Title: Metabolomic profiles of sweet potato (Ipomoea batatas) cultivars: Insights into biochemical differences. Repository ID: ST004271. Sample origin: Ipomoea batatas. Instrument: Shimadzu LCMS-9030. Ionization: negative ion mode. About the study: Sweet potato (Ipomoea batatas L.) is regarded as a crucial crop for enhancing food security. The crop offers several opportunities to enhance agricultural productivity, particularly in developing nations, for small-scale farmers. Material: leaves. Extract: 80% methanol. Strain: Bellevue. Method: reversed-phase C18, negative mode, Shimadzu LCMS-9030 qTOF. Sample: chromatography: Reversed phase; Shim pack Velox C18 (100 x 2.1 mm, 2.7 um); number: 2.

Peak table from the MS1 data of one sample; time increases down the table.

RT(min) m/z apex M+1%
6.87 309.1745 3.7e3 -
6.87 653.3776 3.5e3 -
6.87 579.6557 1.0e3 -
6.87 593.1645 1.0e3 -
6.87 574.5789 1.0e3 -
6.87 576.3328 1.3e3 -
6.87 767.3697 1.0e3 -
6.88 578.8751 3.3e3 -
6.88 579.8358 2.5e3 -
6.88 785.3294 2.5e3 52
6.88 654.3813 1.2e3 -
6.88 531.3084 1.0e3 -
6.88 577.0032 1.7e3 -
6.89 580.8674 1.1e3 -
6.90 579.8637 2.3e3 -
6.90 503.2430 1.6e3 -
6.91 576.1976 2.7e3 -
6.91 561.4617 2.1e3 -
6.91 561.4482 1.5e3 -
6.91 605.2296 1.4e3 -
6.92 579.8369 2.5e3 -
6.92 749.3971 1.0e3 -
6.92 574.3128 1.5e3 -
6.92 572.1929 9.7e2 -
6.94 515.3242 3.0e3 35
6.94 577.6078 1.3e3 -
6.95 578.0032 2.8e3 -
6.95 577.8488 1.5e3 -
6.95 613.3014 1.2e3 -
6.95 569.2753 1.1e3 -
6.95 578.3937 2.6e3 -
6.95 579.8387 1.1e3 -
6.95 573.2908 1.1e3 -
6.95 562.4584 1.1e3 -
6.96 577.5533 2.4e3 -
6.96 580.9754 1.5e3 -
6.96 279.2331 1.2e3 -
6.96 576.9758 1.2e3 -
6.97 279.1638 1.8e3 -
6.97 577.9193 1.6e3 -
6.97 474.3795 1.5e3 -
6.97 594.1652 1.0e3 -
6.97 579.8725 1.2e3 -
6.97 577.7247 1.2e3 -
6.97 561.4939 9.6e2 -
6.98 578.3758 2.4e3 -
6.98 578.2179 2.0e3 -
6.98 593.3923 1.3e3 -
6.98 648.2638 9.8e2 -
6.98 579.9119 1.5e3 -
6.99 578.0475 2.0e3 49
6.99 542.2514 2.6e3 35
6.99 577.6768 1.8e3 -
6.99 578.0960 1.6e3 -
6.99 594.9892 9.4e2 -
7.00 694.2027 1.0e3 54
7.00 577.5262 2.0e3 -
7.00 621.2389 1.3e3 -
7.01 474.3945 2.8e3 -
7.01 594.3972 1.5e3 -
7.01 578.1837 2.8e3 -
7.01 579.8803 1.2e3 -
7.01 295.2283 1.1e3 -
7.02 577.5926 1.5e3 -
7.02 577.8315 1.4e3 -
7.02 578.5001 1.1e3 -
7.02 661.2625 3.7e3 -
7.02 594.4369 1.9e3 -
7.02 384.2766 1.4e3 36
7.02 577.9711 1.3e3 -
7.02 579.1649 1.2e3 -
7.03 433.2279 4.0e3 18
7.03 577.8164 1.8e3 -
7.03 715.3696 1.7e3 -
7.03 577.7105 1.0e3 -
7.03 531.1468 2.5e3 -
7.03 578.2117 1.9e3 49
7.03 577.7958 1.8e3 141
7.03 679.3934 1.6e3 56
7.03 662.2656 1.5e3 -
7.03 500.2124 1.4e3 -
7.03 593.1292 1.0e3 -
7.03 593.1899 1.5e3 -
7.03 577.5703 1.4e3 -
7.03 797.3295 1.2e3 -
7.04 578.4130 3.7e3 -
7.04 594.4186 1.5e3 -
7.04 863.4512 9.4e2 -
7.04 578.1779 2.0e3 -
7.04 811.3461 1.9e3 -
7.04 578.4296 2.4e3 -
7.05 499.2091 4.1e3 -
7.05 499.2693 3.0e3 29
7.05 863.3886 2.5e3 57
7.05 431.3621 1.8e3 -
7.05 543.1469 1.8e3 36
7.06 532.1497 9.9e2 -
7.06 577.4143 3.2e3 -
7.06 987.4259 1.3e3 56
7.07 950.5553 2.2e3 61
